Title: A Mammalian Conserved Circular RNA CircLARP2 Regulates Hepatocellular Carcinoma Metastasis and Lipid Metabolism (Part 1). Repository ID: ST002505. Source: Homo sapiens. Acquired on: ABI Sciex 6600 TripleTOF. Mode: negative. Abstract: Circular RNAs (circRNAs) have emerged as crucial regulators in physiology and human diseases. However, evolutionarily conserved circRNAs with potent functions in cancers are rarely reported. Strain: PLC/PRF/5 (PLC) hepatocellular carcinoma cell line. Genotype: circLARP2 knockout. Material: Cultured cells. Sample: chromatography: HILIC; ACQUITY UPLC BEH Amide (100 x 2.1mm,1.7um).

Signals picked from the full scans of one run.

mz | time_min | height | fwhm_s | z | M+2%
683.269 | 9.17 | 1.6e3 | 8 | - | -
372.975 | 9.17 | 1.2e3 | 3 | - | -
190.018 | 9.18 | 1.1e3 | 31 | - | -
426.084 | 9.19 | 1.8e3 | 5 | - | -
372.969 | 9.19 | 1.3e3 | 5 | - | -
247.040 | 9.19 | 1.1e3 | 10 | - | -
157.124 | 9.21 | 1.7e3 | 50 | 1 | -
294.994 | 9.23 | 6.6e3 | 26 | - | -
112.041 | 9.23 | 2.1e3 | 59 | - | -
294.992 | 9.23 | 5.5e3 | 2 | 1 | -
427.075 | 9.24 | 1.1e3 | 4 | 1 | -
166.986 | 9.24 | 1.0e3 | 2 | - | -
293.997 | 9.25 | 1.8e3 | 23 | - | -
171.139 | 9.25 | 1.1e3 | 32 | - | -
247.041 | 9.25 | 1.2e3 | 8 | - | -
147.032 | 9.25 | 1.0e3 | 3 | - | -
482.100 | 9.26 | 1.4e3 | 6 | - | -
350.105 | 9.27 | 1.8e3 | 3 | - | -
427.075 | 9.27 | 1.1e3 | 5 | - | -
145.098 | 9.29 | 2.1e3 | 22 | - | -
368.055 | 9.29 | 1.0e3 | 3 | - | -
306.075 | 9.29 | 9.6e2 | 7 | - | -
174.948 | 9.29 | 1.5e3 | 7 | - | -
426.025 | 9.29 | 1.1e3 | 7 | - | -
154.063 | 9.30 | 6.5e3 | 38 | - | -
166.984 | 9.30 | 1.1e3 | 27 | - | -
426.081 | 9.30 | 1.4e3 | 6 | - | -
190.019 | 9.33 | 1.0e3 | 5 | - | -
683.269 | 9.33 | 1.4e3 | 18 | - | -
296.037 | 9.33 | 1.0e3 | 19 | - | -
190.017 | 9.34 | 1.3e3 | 2 | - | -
350.103 | 9.34 | 1.5e3 | 16 | - | -
141.017 | 9.35 | 2.7e3 | 30 | - | -
204.034 | 9.35 | 1.5e3 | 17 | - | -
239.015 | 9.35 | 1.4e3 | 4 | - | -
248.972 | 9.35 | 9.6e2 | 2 | - | -
239.018 | 9.35 | 1.5e3 | 2 | 1 | -
154.947 | 9.37 | 2.3e3 | 12 | - | -
242.079 | 9.40 | 1.3e3 | 16 | - | -
236.989 | 9.40 | 1.1e3 | 13 | - | -
247.038 | 9.40 | 1.0e3 | 3 | - | -
346.057 | 9.41 | 1.0e3 | 11 | - | -
482.102 | 9.41 | 1.2e3 | 6 | - | -
136.937 | 9.41 | 1.2e3 | 16 | - | -
426.083 | 9.42 | 1.2e3 | 11 | - | -
248.973 | 9.42 | 9.9e2 | 7 | - | -
606.071 | 9.43 | 1.2e3 | 3 | - | -
147.032 | 9.44 | 9.8e2 | 8 | - | -
221.060 | 9.45 | 2.5e3 | 9 | - | -
372.971 | 9.46 | 1.5e3 | 24 | - | -
236.986 | 9.46 | 1.1e3 | 8 | - | -
247.041 | 9.46 | 9.7e2 | 4 | - | -
201.025 | 9.46 | 9.7e2 | 31 | - | -
346.053 | 9.47 | 9.8e2 | 2 | - | -
190.018 | 9.47 | 1.2e3 | 16 | - | -
147.029 | 9.48 | 1.0e3 | 14 | - | -
606.078 | 9.49 | 1.1e3 | 6 | - | -
482.101 | 9.51 | 1.2e3 | 10 | - | -
247.039 | 9.51 | 1.1e3 | 9 | - | -
402.993 | 9.51 | 1.9e3 | 6 | - | -
174.947 | 9.52 | 1.5e3 | 15 | - | -
606.071 | 9.53 | 1.0e3 | 6 | - | -
248.973 | 9.57 | 1.4e3 | 2 | - | -
221.060 | 9.58 | 1.9e3 | 6 | - | -
166.984 | 9.59 | 1.4e3 | 31 | 1 | 14
154.062 | 9.62 | 7.8e3 | 22 | 1 | -
172.958 | 9.63 | 3.3e3 | 22 | - | -
136.937 | 9.63 | 1.9e3 | 17 | - | -
154.947 | 9.64 | 4.4e3 | 21 | 1 | -
232.924 | 9.67 | 9.3e2 | 17 | - | -
265.147 | 9.68 | 1.4e3 | 22 | - | -
680.038 | 9.68 | 1.0e3 | 16 | - | -
194.906 | 9.72 | 3.8e3 | 34 | - | -
116.928 | 9.73 | 2.0e3 | 16 | - | -
136.936 | 9.73 | 1.7e3 | 11 | - | -
680.031 | 9.74 | 9.5e2 | 4 | - | -
556.001 | 9.77 | 3.0e3 | 28 | - | -
680.031 | 9.84 | 1.0e3 | 5 | - | -
233.153 | 9.84 | 9.3e2 | 7 | - | -
143.107 | 9.88 | 1.1e3 | 16 | 1 | -
283.264 | 9.91 | 2.1e3 | 15 | - | -
143.109 | 9.92 | 9.6e2 | 1 | - | -
233.155 | 9.95 | 1.3e3 | 6 | - | -
258.920 | 10.00 | 1.9e3 | 3 | 1 | -
233.154 | 10.02 | 1.4e3 | 4 | - | -
188.937 | 10.04 | 1.1e3 | 3 | - | -
233.157 | 10.05 | 1.4e3 | 8 | - | -
143.108 | 10.05 | 1.4e3 | 8 | - | -
258.921 | 10.07 | 2.1e3 | 17 | - | -
283.264 | 10.13 | 2.0e3 | 11 | - | -
185.155 | 10.16 | 1.3e3 | 16 | - | -
233.154 | 10.18 | 1.9e3 | 10 | - | -
265.147 | 10.18 | 9.3e2 | 6 | - | -
248.972 | 10.23 | 3.5e3 | 41 | - | -
265.151 | 10.25 | 1.0e3 | 3 | - | -
188.940 | 10.26 | 1.5e3 | 22 | - | -
185.155 | 10.31 | 1.8e3 | 6 | 1 | -
136.936 | 10.31 | 1.3e3 | 9 | - | -
158.127 | 10.31 | 9.8e2 | 13 | - | -
265.149 | 10.33 | 1.3e3 | 8 | - | -
119.947 | 10.35 | 1.1e3 | 21 | - | -
94.981 | 10.36 | 8.3e3 | 52 | - | -
185.153 | 10.37 | 1.9e3 | 2 | 1 | -
283.264 | 10.38 | 2.6e3 | 24 | 1 | -
136.937 | 10.38 | 1.5e3 | 11 | - | -
152.036 | 10.38 | 1.2e3 | 25 | - | -
119.017 | 10.39 | 1.8e3 | 19 | - | -
250.144 | 10.40 | 1.5e3 | 24 | - | -
75.962 | 10.40 | 1.8e3 | 38 | - | -
154.947 | 10.41 | 3.3e3 | 19 | 1 | 12
255.232 | 10.42 | 3.5e3 | 31 | - | -
172.958 | 10.42 | 2.2e3 | 25 | - | -
265.146 | 10.42 | 1.7e3 | 5 | - | -
134.893 | 10.43 | 1.1e3 | 5 | - | -
196.011 | 10.44 | 9.3e2 | 8 | - | -
233.155 | 10.44 | 2.5e3 | 9 | - | -
138.019 | 10.44 | 1.8e3 | 41 | - | -
114.936 | 10.47 | 1.7e3 | 15 | - | -
183.005 | 10.47 | 9.4e2 | 20 | 1 | -
250.147 | 10.48 | 1.5e3 | 2 | - | -
185.156 | 10.49 | 2.3e3 | 7 | - | -
250.142 | 10.50 | 1.7e3 | 2 | - | -
77.970 | 10.50 | 1.4e3 | 40 | - | -
119.949 | 10.50 | 1.2e3 | 4 | - | -
119.020 | 10.52 | 1.2e3 | 2 | - | -
227.202 | 10.52 | 9.7e2 | 19 | - | -
119.017 | 10.54 | 1.5e3 | 8 | - | -
129.092 | 10.54 | 1.1e3 | 22 | - | -
231.942 | 10.54 | 1.0e3 | 4 | - | -
166.052 | 10.54 | 9.4e2 | 11 | - | -
136.937 | 10.55 | 1.5e3 | 9 | - | -
250.145 | 10.56 | 1.7e3 | 4 | - | -
265.148 | 10.57 | 1.8e3 | 9 | - | -
129.093 | 10.57 | 1.1e3 | 9 | - | -
154.946 | 10.58 | 3.2e3 | 8 | - | -
78.967 | 10.58 | 1.0e3 | 32 | - | -
188.940 | 10.59 | 1.1e3 | 8 | - | -
183.006 | 10.59 | 1.3e3 | 6 | - | -
134.894 | 10.60 | 1.3e3 | 8 | - | -
180.034 | 10.62 | 3.2e3 | 24 | - | -
250.142 | 10.63 | 1.3e3 | 5 | - | -
234.156 | 10.63 | 1.0e3 | 7 | - | -
250.146 | 10.64 | 1.8e3 | 8 | - | -
141.925 | 10.64 | 9.4e2 | 10 | - | -
219.175 | 10.64 | 1.5e3 | 10 | - | -
231.943 | 10.64 | 1.3e3 | 2 | - | -
172.142 | 10.65 | 1.0e3 | 6 | - | -
213.185 | 10.66 | 1.0e3 | 25 | - | -
154.948 | 10.68 | 3.6e3 | 20 | - | -
141.017 | 10.68 | 1.2e3 | 15 | - | -
220.149 | 10.69 | 1.8e3 | 4 | - | -
158.126 | 10.69 | 1.5e3 | 21 | - | -
231.945 | 10.70 | 1.1e3 | 3 | - | -
134.894 | 10.70 | 1.0e3 | 7 | - | -
188.939 | 10.70 | 1.0e3 | 8 | - | -
265.144 | 10.70 | 2.3e3 | 3 | - | -
158.129 | 10.71 | 1.6e3 | 1 | - | -
152.035 | 10.71 | 1.5e3 | 28 | - | -
196.011 | 10.72 | 1.3e3 | 12 | - | -
283.263 | 10.73 | 2.5e3 | 11 | 1 | -
227.202 | 10.73 | 1.1e3 | 16 | - | -
220.146 | 10.73 | 1.4e3 | 11 | - | -
119.016 | 10.73 | 1.5e3 | 29 | - | -
166.050 | 10.73 | 1.0e3 | 7 | - | -
160.936 | 10.74 | 9.5e2 | 5 | - | -
231.940 | 10.75 | 1.3e3 | 3 | - | -
283.265 | 10.75 | 2.5e3 | 3 | - | -
134.895 | 10.76 | 1.2e3 | 7 | - | -
172.958 | 10.78 | 2.0e3 | 18 | - | -
141.015 | 10.78 | 1.1e3 | 2 | 1 | -
233.155 | 10.78 | 3.3e3 | 25 | - | -
141.924 | 10.78 | 1.3e3 | 8 | - | -
119.948 | 10.79 | 1.0e3 | 17 | - | -
250.144 | 10.80 | 2.0e3 | 9 | - | -
223.029 | 10.80 | 1.1e3 | 17 | - | -
255.234 | 10.82 | 3.3e3 | 19 | - | -
138.020 | 10.82 | 2.3e3 | 23 | 1 | -
183.139 | 10.82 | 2.3e3 | 41 | - | -
183.003 | 10.82 | 1.2e3 | 5 | - | -
196.011 | 10.82 | 1.2e3 | 4 | - | -
265.148 | 10.82 | 2.4e3 | 29 | - | -
227.198 | 10.82 | 1.0e3 | 2 | - | -
199.170 | 10.83 | 2.7e3 | 35 | - | -
136.936 | 10.83 | 1.5e3 | 15 | - | -
213.187 | 10.84 | 1.1e3 | 6 | 1 | -
138.022 | 10.85 | 1.8e3 | 1 | - | -
199.168 | 10.87 | 2.4e3 | 1 | - | -
80.917 | 10.87 | 1.1e3 | 5 | - | -
114.935 | 10.88 | 1.9e3 | 22 | - | -
219.175 | 10.88 | 1.5e3 | 10 | - | -
119.018 | 10.88 | 1.3e3 | 5 | 1 | -
141.927 | 10.88 | 1.3e3 | 1 | - | -
183.141 | 10.88 | 2.5e3 | 2 | - | -
220.149 | 10.88 | 1.6e3 | 2 | - | -
149.025 | 10.89 | 1.0e3 | 7 | - | -
231.943 | 10.89 | 1.4e3 | 12 | - | -
172.143 | 10.89 | 1.2e3 | 7 | - | -
293.180 | 10.89 | 9.6e2 | 4 | - | -
283.262 | 10.90 | 2.7e3 | 4 | 1 | -
250.147 | 10.90 | 1.6e3 | 7 | 1 | -
